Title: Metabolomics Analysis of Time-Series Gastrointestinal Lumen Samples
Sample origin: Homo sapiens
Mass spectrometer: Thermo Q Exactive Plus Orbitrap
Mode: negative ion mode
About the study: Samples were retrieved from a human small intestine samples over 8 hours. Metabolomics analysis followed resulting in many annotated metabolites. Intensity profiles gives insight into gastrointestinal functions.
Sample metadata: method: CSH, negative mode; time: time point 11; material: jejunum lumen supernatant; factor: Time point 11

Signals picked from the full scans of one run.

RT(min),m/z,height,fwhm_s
2.35,313.191,6.7e5,5
2.35,256.358,6.5e5,3
2.35,254.112,6.4e5,3
2.35,283.263,5.5e5,29
2.35,615.455,5.3e5,4
2.35,295.224,2.0e5,4
2.35,256.158,5.8e5,3
2.35,413.221,4.8e5,4
2.35,505.373,1.9e5,4
2.36,429.196,8.9e5,5
2.36,384.310,5.3e5,3
2.36,304.208,3.7e5,4
2.36,406.320,2.2e5,3
2.36,420.241,1.7e5,4
2.36,339.213,1.7e5,5
2.36,405.222,1.6e5,4
2.37,137.026,5.0e5,3
2.37,184.042,4.1e5,36
2.38,360.266,3.2e5,2
2.39,135.034,2.8e5,17
2.40,469.264,2.1e5,9
2.40,455.352,1.7e5,3
2.40,143.106,1.7e5,10
2.40,212.096,1.6e5,9
2.40,116.927,1.5e5,9
2.40,215.003,3.4e5,9
2.40,202.944,1.9e5,8
2.40,299.005,1.5e5,8
2.40,209.933,1.5e5,8
2.40,601.409,1.4e5,4
2.40,213.020,1.3e5,6
2.40,212.101,1.3e5,4
2.40,312.897,1.1e5,1
2.41,212.048,1.7e5,3
2.41,214.064,1.1e5,7
2.41,181.008,1.0e5,5
2.41,236.970,1.0e5,8
2.42,288.908,2.7e5,8
2.42,335.076,2.1e5,10
2.42,233.923,2.1e5,8
2.43,227.200,1.0e5,7
2.43,267.232,9.6e4,3
2.43,173.956,4.1e5,10
2.43,155.945,2.9e5,10
2.43,212.055,2.8e5,9
2.43,116.971,2.6e5,7
2.43,202.986,1.7e5,5
2.44,418.912,1.2e5,3
2.44,118.028,1.1e5,5
2.44,215.009,1.0e5,9
2.45,210.930,5.7e5,11
2.45,171.101,2.4e5,35
2.45,213.135,1.4e5,7
2.45,370.243,9.6e4,8
2.46,396.929,1.5e5,8
2.46,137.026,4.0e5,5
2.46,292.945,1.6e5,8
2.46,220.019,1.2e5,5
2.46,358.945,1.0e5,4
2.46,212.044,9.3e4,4
2.47,124.967,1.4e5,9
2.47,445.220,1.2e5,8
2.47,171.138,1.1e5,9
2.47,286.911,5.8e5,9
2.47,234.920,3.0e5,9
2.47,223.019,1.3e5,4
2.47,226.089,9.9e4,3
2.47,364.888,9.2e4,6
2.48,314.926,3.3e5,9
2.48,262.020,1.7e5,7
2.48,374.893,1.4e5,7
2.48,370.867,1.2e5,2
2.48,159.974,1.1e5,5
2.49,212.014,7.8e5,3
2.49,310.901,2.4e5,8
2.49,212.926,2.2e5,7
2.49,414.886,1.4e5,7
2.49,415.305,1.4e5,9
2.49,114.935,1.1e5,9
2.49,201.024,1.0e5,4
2.49,127.000,3.3e5,10
2.49,292.890,2.7e5,9
2.49,325.183,1.7e5,6
2.49,144.973,1.3e5,2
2.50,142.019,2.3e5,10
2.51,246.980,1.4e5,9
2.51,213.021,1.3e5,2
2.52,375.274,3.8e5,3
2.52,156.996,1.8e5,4
2.52,166.031,1.6e5,8
2.52,393.283,1.3e5,4
2.52,178.943,1.2e5,2
2.52,269.248,1.2e5,1
2.52,141.000,7.6e5,14
2.53,455.212,9.7e5,3
2.53,331.265,9.4e5,7
2.53,611.523,8.1e5,2
2.53,464.312,5.7e5,3
2.53,288.291,4.3e5,3
2.53,463.326,2.8e5,3
2.53,431.237,2.1e5,1
2.53,365.230,1.9e5,3
2.54,212.020,9.8e5,4
2.54,445.253,8.5e5,3
2.54,345.260,8.0e5,4
2.54,339.206,7.8e5,7
2.54,466.297,6.4e5,5
2.54,293.175,4.6e5,6
2.54,293.247,4.6e5,1
2.54,457.208,4.3e5,3
2.55,661.470,4.4e5,4
2.55,212.127,6.5e5,4
2.56,141.000,9.3e5,2
2.56,140.876,3.7e5,4
2.56,319.221,2.9e5,2
2.57,347.256,3.9e5,4
2.57,198.058,2.7e5,5
2.58,890.726,2.7e5,3
2.58,379.243,2.4e5,6
2.59,439.236,6.1e5,2
2.60,382.229,4.9e5,2
2.61,341.203,3.1e5,2
2.62,456.214,2.0e5,2
2.64,137.026,3.9e5,3
2.64,142.019,2.4e5,8
2.65,655.419,9.3e5,3
2.65,691.396,8.8e5,3
2.65,212.096,2.8e5,7
2.65,142.977,2.7e5,14
2.66,389.289,7.2e5,4
2.66,137.026,3.6e5,4
2.66,653.404,2.3e5,2
2.66,212.100,2.2e5,2
2.66,202.944,1.3e5,6
2.67,292.945,1.6e5,10
2.67,365.245,9.4e4,3
2.68,211.226,2.2e5,6
2.68,116.971,1.8e5,9
2.69,124.967,1.5e5,5
2.69,212.051,2.1e5,9
2.69,213.018,1.1e5,3
2.70,114.935,1.1e5,14
2.70,116.024,9.6e4,4
2.70,352.928,9.3e4,5
2.71,212.127,7.7e5,6
2.71,212.133,7.2e5,3
2.71,156.942,2.4e5,26
2.71,148.111,1.3e5,7
2.72,246.980,1.4e5,10
2.72,118.968,1.1e5,2
2.72,754.502,1.0e5,3
2.72,334.106,1.0e5,5
2.72,474.852,1.0e5,3
2.72,551.357,1.5e5,3
2.72,144.973,1.1e5,3
2.73,137.026,3.0e5,3
2.73,135.034,2.2e5,8
2.73,399.219,1.1e5,4
2.73,200.948,9.7e4,8
2.74,173.956,4.1e5,26
2.74,335.076,2.0e5,22
2.74,236.970,1.3e5,6
2.74,209.933,1.2e5,6
2.74,353.086,1.1e5,4
2.74,385.235,1.0e5,3
2.74,262.020,1.7e5,9
2.75,213.018,1.3e5,13
2.77,141.000,6.7e5,6
2.77,142.018,2.1e5,3
2.77,116.927,1.4e5,12
2.77,223.019,1.3e5,6
2.77,639.267,9.2e5,3
2.77,547.306,5.1e5,3
2.77,116.325,4.0e5,3
2.77,139.005,3.4e5,5
2.77,116.328,2.4e5,3
2.77,797.576,2.3e5,3
2.77,650.352,2.2e5,3
2.77,523.260,2.1e5,3
2.77,563.285,1.3e5,2
2.77,116.576,1.2e5,3
2.78,213.135,1.5e5,4
2.79,220.019,1.8e5,13
2.79,227.200,1.2e5,4
2.79,215.081,1.1e5,7
2.80,673.390,2.4e5,4
2.81,212.014,9.0e5,3
2.81,199.169,1.4e5,8
2.82,141.000,6.6e5,3
2.82,213.133,1.4e5,8
2.83,391.262,8.4e5,3
2.83,401.289,3.3e5,3
2.83,403.305,2.3e5,4
2.83,394.261,1.6e5,4
2.83,315.253,1.1e5,2
2.84,365.235,1.0e6,3
2.84,212.133,9.9e5,5
2.84,443.212,3.7e5,3
2.84,137.026,3.5e5,10
2.84,505.334,3.0e5,2
2.84,327.206,2.3e5,2
2.84,433.253,1.5e5,2
2.84,369.226,1.5e5,2
2.85,337.235,2.3e5,3
2.86,212.127,7.5e5,2
2.86,601.521,2.1e5,3
2.86,157.085,1.1e5,5
2.88,135.034,2.2e5,9
2.88,233.923,2.2e5,16
2.88,374.893,1.9e5,12
2.89,232.978,3.9e5,15
2.89,242.175,3.7e5,3
2.89,352.928,1.1e5,2
2.89,118.028,1.3e5,5
2.89,297.152,1.1e5,4
2.90,155.945,2.7e5,25
2.90,370.867,1.1e5,9
2.90,175.952,1.1e5,15
2.91,307.263,7.3e5,3
2.91,286.911,6.6e5,24
2.91,288.908,3.5e5,23
2.91,297.996,1.2e5,8
2.92,355.320,3.2e5,6
2.92,364.888,1.2e5,5
2.92,312.897,9.4e4,9
2.93,434.859,9.2e4,4
2.94,605.404,6.7e5,3
2.94,212.926,2.2e5,6
2.94,287.910,1.2e5,8
2.95,174.952,8.4e5,27
2.95,389.289,4.4e5,3
2.95,215.003,3.7e5,25
2.95,292.890,2.8e5,24
2.95,137.026,2.6e5,3
2.95,310.901,2.4e5,24
2.96,409.273,1.0e5,1
2.98,212.133,7.2e5,2
2.98,381.336,4.4e5,7
2.98,479.318,2.1e5,4
2.98,212.051,1.9e5,13
2.98,754.501,1.3e5,2
2.98,212.103,1.2e5,7
2.99,116.971,2.1e5,11
2.99,118.968,1.0e5,4
2.99,212.045,1.3e5,3
2.99,142.039,9.9e4,4
2.99,136.935,9.3e4,3
3.00,382.339,1.2e5,4
3.00,210.930,5.7e5,25
3.00,445.220,2.8e5,10
3.00,156.996,1.4e5,6
3.00,268.900,1.3e5,3
3.00,480.322,1.0e5,3
3.01,137.026,2.9e5,4
3.01,760.517,2.5e5,2
3.02,409.243,1.5e5,9
3.03,157.122,6.5e5,8
3.03,242.175,4.4e5,2
3.03,474.852,1.2e5,3
3.03,297.279,1.1e5,5
3.03,166.031,2.7e5,21
3.03,298.129,1.7e5,5
3.03,299.005,1.6e5,3
3.03,212.099,1.5e5,7
3.03,358.945,1.3e5,7
3.04,396.929,2.9e5,5
3.04,336.963,2.6e5,2
3.04,418.911,2.4e5,3
3.04,202.986,2.3e5,16
3.04,218.005,2.1e5,3
3.04,336.909,1.9e5,6
3.05,212.133,9.9e5,4
3.05,461.248,3.2e5,2
3.05,311.167,2.8e5,22
3.05,316.103,2.2e5,2
3.05,197.047,1.3e5,5
3.05,276.942,1.1e5,3
3.05,358.150,5.7e5,3
3.05,695.562,5.5e5,3
3.05,464.328,4.4e5,4
3.05,419.318,4.2e5,4
3.05,369.299,3.8e5,2
3.05,492.360,2.4e5,2
3.05,304.210,2.0e5,3
3.05,507.374,9.4e4,3
3.06,449.310,5.0e5,4
3.06,293.174,4.7e5,5
3.06,491.358,4.4e5,4
3.06,393.283,3.4e5,5
3.06,314.926,3.3e5,34
3.06,254.960,3.1e5,10
3.06,332.269,2.4e5,5
3.06,344.134,2.3e5,4
3.07,469.264,4.0e5,8
3.07,439.282,3.4e5,3
3.07,325.183,2.8e5,15
3.07,414.885,2.6e5,2
3.08,223.019,1.7e5,19
3.08,171.137,1.6e5,11
3.08,246.980,1.3e5,4
3.08,215.081,1.1e5,5
3.09,215.003,3.7e5,7
3.09,292.890,2.7e5,6
3.09,212.048,1.6e5,3
3.09,213.020,1.3e5,6
3.10,232.978,3.3e5,7
3.10,310.901,2.3e5,5
3.10,209.933,1.4e5,5
3.10,155.945,2.6e5,6
3.10,142.977,1.2e5,6
3.10,297.996,9.3e4,4
3.11,210.930,5.8e5,7
3.11,139.005,4.7e5,11
3.11,945.485,3.7e5,2
3.11,335.076,1.5e5,5
3.11,262.020,1.4e5,5
3.11,227.200,1.1e5,4
3.11,116.024,9.2e4,4
3.12,286.911,6.0e5,5
3.12,445.220,3.4e5,5
3.12,173.956,3.3e5,8
3.12,288.908,3.0e5,5
3.12,409.243,1.7e5,5
3.12,213.133,1.3e5,4
3.12,226.089,1.2e5,7
3.12,364.888,1.1e5,4
3.13,287.910,1.4e5,3
3.13,399.346,7.6e5,5
3.13,212.926,2.6e5,8
3.13,465.297,1.4e5,2
3.14,381.227,8.8e5,3
3.14,212.051,2.7e5,5
3.14,116.971,1.4e5,4
3.14,758.501,1.4e5,3
3.14,268.900,1.0e5,5
3.15,234.920,3.2e5,7
3.15,333.279,2.8e5,2
3.15,493.334,2.8e5,3
3.15,447.217,1.5e5,5
3.15,292.945,1.3e5,5
3.15,708.519,1.2e5,2
3.15,470.266,1.1e5,3
3.15,370.867,1.1e5,5
3.15,175.952,9.8e4,3
3.16,233.923,2.1e5,6
3.16,212.096,2.0e5,6
3.16,213.020,1.5e5,8
3.16,159.974,1.3e5,15
3.16,305.022,1.1e5,4
3.16,212.055,4.3e5,18
3.16,427.233,3.0e5,3
3.16,483.325,1.8e5,4
3.16,199.169,1.7e5,2
3.17,491.357,6.0e5,5
3.17,127.000,5.5e5,27
3.17,449.311,5.2e5,4
3.17,298.129,1.8e5,4
3.17,507.371,1.1e5,2
3.18,443.300,7.4e5,4
3.18,487.306,6.2e5,4
3.18,211.226,2.0e5,5
3.18,212.103,1.3e5,7
3.19,293.175,7.5e5,4
3.19,256.235,3.1e5,38
3.19,671.519,9.5e5,2
3.19,383.242,8.1e5,3
3.19,139.005,8.1e5,4
3.19,421.298,7.2e5,3
3.19,481.329,7.0e5,6
3.19,687.577,6.7e5,3
3.19,358.150,6.6e5,5
3.19,729.623,6.6e5,3
3.19,341.221,6.2e5,4
3.19,500.326,6.1e5,3
3.19,725.573,5.8e5,2
3.19,304.213,3.8e5,3
3.19,369.336,3.5e5,2
3.19,405.257,1.6e5,3
3.20,529.272,2.2e5,3
3.20,142.040,1.1e5,4
3.21,135.034,3.7e5,14
3.21,345.280,2.2e5,3
3.21,319.239,1.7e5,3
3.21,141.012,1.5e5,3
3.21,142.003,9.9e4,5
3.21,212.127,9.9e5,5
3.21,143.106,4.3e5,9
3.21,137.026,4.2e5,3
3.23,728.545,3.9e5,2
3.23,404.308,1.7e5,3
3.24,393.275,9.2e5,2
3.24,395.273,3.9e5,2
3.24,395.351,1.6e5,2
3.24,286.911,5.8e5,21
3.24,469.264,3.9e5,19
3.24,310.901,2.7e5,20
3.26,335.076,1.6e5,5
3.26,116.024,9.4e4,7
3.27,762.532,9.9e5,2
3.27,445.220,4.0e5,20
